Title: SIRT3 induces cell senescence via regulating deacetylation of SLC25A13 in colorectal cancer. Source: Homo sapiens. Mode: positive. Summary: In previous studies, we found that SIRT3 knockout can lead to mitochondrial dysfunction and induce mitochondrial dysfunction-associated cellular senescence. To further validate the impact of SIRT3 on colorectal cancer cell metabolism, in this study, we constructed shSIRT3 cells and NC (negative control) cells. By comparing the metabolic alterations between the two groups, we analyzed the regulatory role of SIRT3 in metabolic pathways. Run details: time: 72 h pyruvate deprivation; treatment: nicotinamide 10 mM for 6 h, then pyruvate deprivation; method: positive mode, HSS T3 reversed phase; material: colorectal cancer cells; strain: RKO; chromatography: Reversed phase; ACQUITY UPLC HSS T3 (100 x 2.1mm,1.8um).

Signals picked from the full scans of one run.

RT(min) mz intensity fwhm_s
1.16 832.812 2.9e5 4
1.18 786.820 3.9e6 4
1.18 804.840 3.7e6 3
1.18 185.041 2.6e6 11
1.18 657.869 1.8e6 4
1.18 952.813 1.5e6 5
1.18 669.368 1.5e6 3
1.18 691.862 1.5e6 4
1.18 725.856 1.4e6 4
1.18 531.011 1.3e6 4
1.18 463.024 1.2e6 5
1.18 589.882 1.2e6 4
1.18 106.026 1.1e6 11
1.18 259.063 1.0e6 8
1.18 395.037 1.0e6 5
1.18 380.895 9.2e5 4
1.18 665.856 8.8e5 4
1.18 631.862 8.7e5 4
1.18 90.980 8.3e5 4
1.18 135.002 8.3e5 8
1.18 136.048 7.8e5 10
1.18 643.361 7.4e5 4
1.18 733.843 7.3e5 4
1.18 963.810 7.2e5 4
1.18 997.804 6.9e5 4
1.18 1020.800 6.8e5 4
1.18 734.971 6.1e5 4
1.18 181.083 5.6e5 10
1.18 696.838 5.4e5 4
1.18 658.370 5.1e5 4
1.18 828.337 4.9e5 4
1.18 293.207 4.7e5 5
1.18 209.077 4.7e5 10
1.18 157.046 4.3e5 10
1.18 393.081 4.3e5 5
1.18 700.350 4.1e5 4
1.18 290.084 4.0e5 10
1.18 277.212 3.5e5 6
1.18 998.304 2.9e5 4
1.19 106.950 3.6e6 7
1.19 113.057 3.3e6 11
1.19 309.202 3.0e6 11
1.19 327.050 3.0e6 6
1.19 258.898 1.8e6 4
1.19 217.046 1.3e6 11
1.19 394.872 1.2e6 4
1.19 239.161 1.1e6 10
1.19 167.031 9.2e5 10
1.19 301.139 8.2e5 11
1.19 326.885 6.7e5 4
1.19 155.031 6.7e5 10
1.19 137.093 5.3e5 9
1.19 120.987 3.7e5 5
1.19 223.093 3.2e5 4
1.21 248.890 4.1e6 3
1.21 186.911 3.4e6 3
1.21 122.924 1.0e6 7
1.21 179.067 4.7e5 8
1.21 353.264 3.4e5 6
1.22 312.856 3.8e6 3
1.22 244.869 3.6e6 3
1.22 420.883 3.0e6 6
1.22 292.871 2.4e6 3
1.22 354.892 2.2e6 3
1.22 488.870 1.8e6 4
1.22 155.078 1.6e6 4
1.22 207.050 1.5e6 3
1.22 195.098 1.0e6 10
1.22 237.145 5.3e5 10
1.22 226.067 4.7e5 8
1.24 258.864 1.5e6 5
1.24 284.840 6.6e5 4
1.24 238.966 5.0e5 3
1.25 224.864 4.2e6 3
1.25 282.822 3.6e6 3
1.25 268.845 3.6e6 3
1.25 112.896 3.6e6 3
1.25 282.843 3.3e6 4
1.25 280.825 3.3e6 3
1.25 150.932 3.0e6 3
1.25 340.801 2.6e6 4
1.25 338.804 2.6e6 4
1.25 398.759 1.9e6 4
1.25 210.887 1.7e6 3
1.25 296.820 1.6e6 4
1.25 154.880 1.6e6 3
1.25 298.817 1.2e6 3
1.25 354.778 1.0e6 3
1.25 142.900 1.0e6 3
1.25 156.877 8.9e5 3
1.25 342.798 7.4e5 3
1.25 412.736 4.0e5 3
1.26 198.861 4.1e6 4
1.26 196.864 4.0e6 5
1.26 207.971 3.7e6 5
1.26 222.028 3.0e6 3
1.26 200.040 2.7e6 3
1.26 272.793 2.7e6 3
1.26 205.154 2.5e6 3
1.26 270.796 2.0e6 3
